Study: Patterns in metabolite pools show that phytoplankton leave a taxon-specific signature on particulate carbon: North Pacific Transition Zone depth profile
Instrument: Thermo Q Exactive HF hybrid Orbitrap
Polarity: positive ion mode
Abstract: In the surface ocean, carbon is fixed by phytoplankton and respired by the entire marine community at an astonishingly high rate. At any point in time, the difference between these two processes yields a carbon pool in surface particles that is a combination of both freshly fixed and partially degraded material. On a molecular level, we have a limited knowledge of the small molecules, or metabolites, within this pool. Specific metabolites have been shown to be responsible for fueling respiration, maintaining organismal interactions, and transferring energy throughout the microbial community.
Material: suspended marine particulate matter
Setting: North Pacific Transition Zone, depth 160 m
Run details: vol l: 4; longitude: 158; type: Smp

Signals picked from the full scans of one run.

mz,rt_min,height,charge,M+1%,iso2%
702.953,14.69,6.1e4,-,-,-
254.962,14.69,5.9e4,-,-,-
136.021,14.69,4.9e4,-,-,-
553.870,14.69,4.9e4,-,-,-
251.985,14.69,4.7e4,-,-,-
667.837,14.69,4.6e4,-,-,-
138.103,14.69,4.4e4,-,-,-
383.950,14.69,4.3e4,-,-,-
345.989,14.70,2.4e5,-,-,-
711.891,14.70,2.3e5,-,-,-
587.859,14.70,2.0e5,1,26,-
423.898,14.70,1.9e5,-,-,-
678.887,14.70,1.6e5,-,-,-
816.948,14.70,1.5e5,-,-,-
724.856,14.70,1.3e5,-,-,-
707.797,14.70,1.1e5,-,-,-
800.821,14.70,9.8e4,-,-,-
379.875,14.70,9.7e4,-,-,-
713.888,14.70,8.9e4,-,-,-
760.451,14.70,8.4e4,-,-,-
656.833,14.70,6.3e4,-,-,-
716.834,14.70,5.4e4,-,-,-
143.055,14.70,5.1e4,-,-,-
134.032,14.70,5.0e4,-,-,-
179.010,14.70,4.6e4,-,-,-
148.087,14.70,4.2e4,-,-,-
252.977,14.72,1.7e5,-,-,-
374.932,14.72,9.9e4,-,-,-
444.867,14.72,8.8e4,-,-,-
822.790,14.72,6.4e4,-,-,-
410.989,14.72,6.0e4,-,-,-
163.133,14.72,6.0e4,-,-,-
367.007,14.72,5.6e4,-,-,-
228.196,14.72,4.2e4,-,-,-
280.965,14.72,4.2e4,-,-,-
497.866,14.73,2.2e5,-,-,-
598.892,14.73,1.7e5,-,-,-
368.905,14.73,8.4e4,-,-,-
612.860,14.73,8.1e4,-,-,-
74.531,14.73,7.9e4,-,-,-
